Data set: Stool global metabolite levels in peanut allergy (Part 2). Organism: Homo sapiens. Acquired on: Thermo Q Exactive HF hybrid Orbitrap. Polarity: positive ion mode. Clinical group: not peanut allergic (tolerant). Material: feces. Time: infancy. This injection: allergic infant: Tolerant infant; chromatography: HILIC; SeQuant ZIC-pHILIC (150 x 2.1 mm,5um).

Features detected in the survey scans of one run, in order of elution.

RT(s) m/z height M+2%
484 345.2510 2.1e5 -
484 250.1271 2.0e5 -
484 326.1219 1.8e5 -
484 186.0602 1.3e5 -
484 318.1658 1.3e5 -
484 160.0736 1.1e5 -
485 186.0765 5.0e5 -
485 198.0768 4.5e5 -
485 131.0900 4.3e5 -
485 188.0921 4.0e5 -
485 472.2047 3.4e5 -
485 231.1691 3.3e5 -
485 86.0826 3.0e5 -
485 118.1091 2.8e5 -
485 141.0550 2.6e5 -
485 188.1119 2.3e5 -
485 249.1244 2.2e5 -
485 353.1354 1.4e5 -
485 302.1198 1.4e5 -
485 389.2409 1.3e5 -
485 266.1011 1.2e5 -
485 196.0604 1.1e5 -
485 220.1186 1.1e5 -
487 472.2003 4.7e5 -
487 262.1296 3.3e5 -
487 144.0658 2.7e5 -
487 359.2416 2.4e5 -
487 282.1433 1.4e5 -
487 300.0745 1.4e5 -
487 123.0407 1.3e5 -
487 364.1695 1.1e5 -
488 292.1401 6.1e5 -
488 150.0907 6.1e5 -
488 198.0750 3.6e5 -
488 295.1381 2.4e5 -
488 326.1249 2.2e5 -
488 293.1175 2.1e5 -
488 295.1412 2.0e5 -
488 268.1032 1.9e5 -
488 171.1496 1.8e5 -
488 359.1351 1.5e5 -
488 274.1380 1.4e5 -
488 89.1079 1.4e5 -
490 140.0347 3.8e5 -
490 293.1146 2.7e5 -
490 173.1290 2.3e5 -
490 323.0950 2.2e5 -
490 118.0401 1.9e5 -
490 248.1479 1.8e5 -
490 343.1883 1.3e5 -
491 134.0355 5.7e5 -
491 140.0343 5.5e5 -
491 363.0912 5.1e5 -
491 321.1747 4.4e5 -
491 257.1116 3.8e5 -
491 161.0551 3.7e5 -
491 139.0505 3.7e5 -
491 160.0973 3.5e5 -
491 152.1283 2.8e5 -
491 118.1328 2.5e5 -
491 213.0852 2.4e5 -
491 365.1800 2.0e5 -
491 213.0974 2.0e5 -
491 323.0986 1.7e5 -
491 490.1561 1.5e5 -
491 133.0042 1.1e5 -
493 138.0489 4.8e5 -
493 119.0838 3.1e5 -
493 314.1247 3.0e5 -
493 321.1781 2.7e5 -
493 345.2476 2.4e5 -
493 359.2377 2.4e5 -
493 117.7821 2.3e5 -
493 150.1247 2.2e5 -
493 163.0964 2.1e5 -
493 150.0374 1.8e5 -
493 109.0636 1.6e5 -
493 149.6564 1.6e5 -
493 304.1579 1.4e5 -
493 242.1588 1.4e5 -
493 189.1236 1.3e5 -
493 115.0869 1.3e5 -
493 117.8059 1.1e5 -
495 314.1212 4.3e5 -
495 135.0281 4.3e5 -
495 158.0683 4.0e5 -
495 148.0431 3.8e5 -
495 118.1002 2.5e5 -
495 201.0877 2.5e5 -
495 239.1009 2.3e5 -
495 118.0408 2.0e5 -
495 288.1062 1.9e5 -
495 90.0556 1.8e5 -
495 74.0972 1.8e5 -
495 146.0602 1.8e5 -
495 213.1234 1.6e5 -
495 343.1589 1.5e5 -
495 183.0840 1.5e5 -
495 118.3915 1.1e5 -
495 206.0942 1.1e5 -
496 303.1561 6.5e5 -
496 189.0742 4.5e5 -
496 184.0600 2.2e5 -
496 118.1331 2.1e5 -
496 159.0920 2.0e5 -
496 232.1178 1.6e5 -
496 149.6241 1.6e5 -
496 70.0659 1.5e5 -
496 285.1437 1.2e5 -
496 150.4951 1.1e5 -
497 218.1127 5.1e5 -
497 142.0698 2.4e5 -
497 227.0782 2.3e5 -
497 310.1417 2.1e5 -
497 365.1834 1.9e5 -
497 129.1026 1.8e5 -
497 176.0919 1.7e5 -
497 284.1589 1.6e5 -
497 144.0808 1.5e5 -
497 149.9917 1.4e5 -
497 146.0814 1.4e5 -
497 88.0618 1.4e5 -
497 354.2825 1.3e5 -
497 257.1597 1.2e5 -
497 256.1190 1.1e5 -
498 289.1378 6.4e5 -
498 218.1144 5.8e5 -
498 151.0557 3.9e5 -
498 171.1128 3.1e5 -
498 257.1142 2.9e5 -
498 123.0559 2.5e5 -
498 163.1333 2.4e5 -
498 311.1228 2.3e5 -
498 149.6223 2.1e5 -
498 88.0613 2.1e5 -
498 237.0912 2.0e5 -
498 144.1025 1.6e5 -
498 87.0270 1.5e5 -
498 174.1129 1.4e5 -
498 169.0588 1.3e5 -
498 290.1411 1.2e5 -
498 133.0995 1.2e5 -
498 90.0920 1.1e5 -
498 217.1546 9.9e4 -
499 289.1405 5.8e5 -
499 299.1727 3.4e5 -
499 155.0688 3.4e5 -
499 269.1115 2.1e5 -
499 146.0605 1.7e5 -
499 90.0556 1.6e5 -
499 227.0797 1.6e5 -
499 201.0861 1.5e5 -
499 196.0709 1.4e5 -
499 255.0965 1.3e5 -
499 304.1488 1.3e5 -
499 232.1191 1.2e5 -
499 202.1071 1.2e5 -
499 141.0840 1.2e5 -
499 150.4622 1.0e5 -
499 229.1186 9.6e4 -
501 184.0609 6.3e5 -
501 150.0888 5.0e5 -
501 170.0816 5.0e5 -
501 150.0265 3.0e5 -
501 311.1195 2.1e5 -
501 205.1507 1.6e5 -
501 237.0888 1.5e5 -
501 187.0361 1.5e5 -
501 252.0946 1.4e5 -
501 118.0660 1.4e5 -
501 248.1141 1.1e5 -
502 299.1696 2.0e5 -
502 284.1616 1.3e5 -
502 114.0555 1.0e5 -
502 184.0722 1.0e5 -
503 168.0658 2.7e5 -
503 144.6180 1.7e5 -
503 196.0726 1.4e5 -
503 159.0922 1.2e5 -
503 382.1800 1.1e5 -
505 227.1149 1.6e5 -
505 100.0763 1.4e5 -
506 236.1117 3.5e5 -
506 142.0695 2.7e5 -
506 288.1091 1.6e5 -
506 371.1463 1.6e5 -
506 141.0553 1.5e5 -
506 123.0409 1.0e5 -
507 168.0871 4.1e5 -
507 169.0976 3.7e5 -
507 322.1888 3.0e5 -
507 152.1285 2.1e5 -
507 146.0817 1.6e5 -
507 415.1898 1.5e5 -
507 145.0611 1.5e5 -
507 296.1323 1.4e5 -
507 398.1680 1.3e5 -
507 150.0921 1.2e5 -
509 420.1497 2.9e5 -
509 150.0922 1.8e5 -
509 120.0659 1.4e5 -
509 398.1638 1.4e5 -
509 174.1131 1.2e5 -
510 203.1396 6.1e5 -
510 162.0766 2.6e5 -
511 213.0854 4.4e5 -
511 236.1138 4.3e5 -
511 420.1458 3.6e5 -
511 155.0707 3.4e5 -
511 322.1856 3.1e5 -
511 180.1242 1.4e5 -
511 227.1128 1.4e5 -
511 295.1272 1.4e5 -
511 146.9809 1.4e5 -
511 269.1145 1.3e5 -
511 198.0227 1.2e5 -
511 96.0452 1.0e5 -
511 189.0761 9.7e4 -
511 245.0815 9.6e4 -
512 239.1014 3.2e5 -
512 194.0488 3.1e5 -
512 213.0990 3.1e5 -
512 144.0661 2.8e5 -
512 150.0762 2.6e5 -
512 207.0803 2.0e5 -
512 145.0614 1.6e5 -
512 295.1306 1.6e5 -
512 139.1196 1.5e5 -
512 105.0430 1.4e5 -
512 195.1135 1.2e5 -
512 296.1353 1.1e5 -
514 126.0554 1.2e5 -
515 244.0918 4.1e5 -
515 223.0999 4.0e5 -
515 218.1208 1.3e5 -
517 156.0772 2.5e5 -
517 294.1798 2.4e5 -
517 101.0716 1.8e5 -
518 194.1022 1.4e5 -
518 228.0878 1.2e5 -
518 207.0806 1.1e5 -
520 112.0511 3.1e5 -
520 294.1828 2.1e5 -
520 214.0909 1.7e5 -
520 171.1498 1.6e5 -
520 146.0816 1.3e5 -
520 345.1287 1.2e5 -
520 90.0557 1.1e5 -
521 216.0985 5.0e5 -
521 171.1133 3.3e5 -
521 206.1393 2.7e5 -
521 155.0708 2.4e5 -
521 166.1211 2.1e5 -
521 275.1222 1.7e5 -
521 198.0880 1.6e5 -
521 172.0723 1.5e5 -
521 228.0857 1.3e5 -
521 163.1158 1.1e5 -
521 126.0557 9.9e4 -
521 337.1624 9.7e4 -
522 200.1035 3.4e5 -
522 206.1382 1.8e5 -
522 234.0760 1.7e5 -
522 285.0921 1.2e5 -
522 175.0233 1.2e5 -
522 130.0505 1.1e5 -
524 168.0661 3.3e5 -
524 331.2356 2.8e5 -
524 213.0859 1.8e5 -
524 173.1163 1.5e5 -
524 275.1252 1.2e5 -
524 152.0712 1.2e5 -
524 204.6030 1.2e5 -
524 134.0818 1.1e5 -
524 90.0921 1.0e5 -
524 285.0888 1.0e5 -
525 148.0973 4.7e5 -
525 234.0781 2.7e5 -
525 258.1825 2.5e5 -
525 175.0721 1.9e5 -
525 205.0910 1.8e5 -
525 198.0879 1.0e5 -
526 177.0956 4.2e5 -
526 258.1800 2.1e5 -
526 159.0770 1.9e5 -
526 225.0837 1.9e5 -
526 89.1080 1.8e5 -
526 215.1400 1.2e5 -
526 246.0957 1.2e5 -
526 234.0984 1.1e5 -
527 216.0860 1.4e5 -
527 146.9807 1.4e5 -
528 118.0505 6.4e5 -
530 144.9826 4.1e5 -
530 138.0555 1.6e5 -
530 263.1615 1.0e5 -
530 118.0632 9.7e4 -
531 192.0868 2.5e5 -
531 214.0913 1.8e5 -
531 379.1689 1.1e5 -
531 217.0694 9.9e4 -
532 216.0875 2.2e5 -
532 174.0391 2.1e5 -
532 163.1334 1.7e5 -
532 174.1129 1.6e5 -
532 178.0846 1.2e5 -
532 258.0986 1.1e5 -
532 215.1383 1.0e5 -
532 231.0968 9.8e4 -
532 198.0770 9.7e4 -
532 254.1009 9.6e4 -
534 164.0922 5.9e5 -
534 150.0767 1.2e5 -
534 268.1012 1.1e5 -
535 225.0856 3.4e5 -
535 257.1230 2.5e5 -
535 118.1090 2.1e5 -
535 192.0874 2.0e5 -
535 146.9807 1.6e5 -
535 268.1041 1.5e5 -
535 292.1040 1.1e5 -
535 180.0689 1.0e5 -
535 406.2456 1.0e5 -
535 377.1945 9.8e4 -
536 276.1567 3.2e5 -
536 139.0183 2.4e5 -
536 246.1630 1.9e5 -
536 164.0673 1.8e5 -
536 86.0608 1.8e5 -
536 406.2415 1.8e5 -
536 136.0609 1.7e5 -
536 296.0974 1.6e5 -
536 292.1010 1.5e5 -
536 161.1006 1.4e5 -
536 310.0970 1.3e5 -
536 309.1275 1.1e5 -
536 214.0820 1.0e5 -
537 276.1540 2.7e5 -
537 242.1010 2.2e5 -
537 118.0623 2.0e5 -
537 214.0917 1.6e5 -
537 213.1242 1.2e5 -
537 351.1779 9.9e4 -
539 230.1014 4.3e5 -
539 257.1256 2.5e5 -
539 310.0938 1.7e5 -
539 161.0925 1.6e5 -
539 220.1168 1.5e5 -
539 289.1489 1.5e5 -
539 296.1005 1.4e5 -
539 90.0921 1.1e5 -
539 180.0695 1.0e5 -
540 130.0594 5.8e5 -
540 113.0349 4.8e5 -
540 242.1033 1.9e5 -
540 131.0838 1.9e5 -
540 208.1190 1.2e5 -
542 170.0929 4.9e5 -
542 175.1084 3.4e5 -
542 200.1038 2.9e5 -
542 289.1511 1.3e5 -
542 208.1170 1.2e5 -
542 215.1019 1.1e5 -
542 306.1461 9.8e4 -
543 238.1275 6.2e5 -
543 159.1126 4.4e5 -
543 118.1327 3.5e5 -
543 332.1800 1.5e5 -
543 334.1846 1.5e5 -
543 250.0731 1.0e5 -
543 362.1903 1.0e5 -
545 289.2075 2.7e5 -
545 118.0394 2.6e5 -
545 339.1744 2.2e5 -
545 123.0968 2.2e5 -
545 117.7832 2.1e5 -
545 118.3912 1.9e5 -
545 234.1325 1.8e5 -
545 295.1273 1.7e5 -
545 304.1375 1.7e5 -
545 199.0686 1.5e5 -
546 130.1130 6.3e5 -
546 159.1133 4.7e5 -
546 295.1301 2.3e5 -
546 347.0931 2.2e5 -
546 334.1876 2.1e5 -
546 289.2048 1.9e5 -
546 243.1326 1.5e5 -
546 374.1632 1.5e5 -
546 351.1747 1.3e5 -
546 96.0813 1.2e5 -
546 694.2779 1.1e5 -
546 389.2493 1.1e5 -
546 329.1731 1.0e5 -
548 310.1774 4.7e5 -
548 117.7820 4.2e5 -
548 77.0919 3.9e5 -
548 118.3923 3.6e5 -
548 198.1967 2.8e5 -
548 361.2425 2.7e5 -
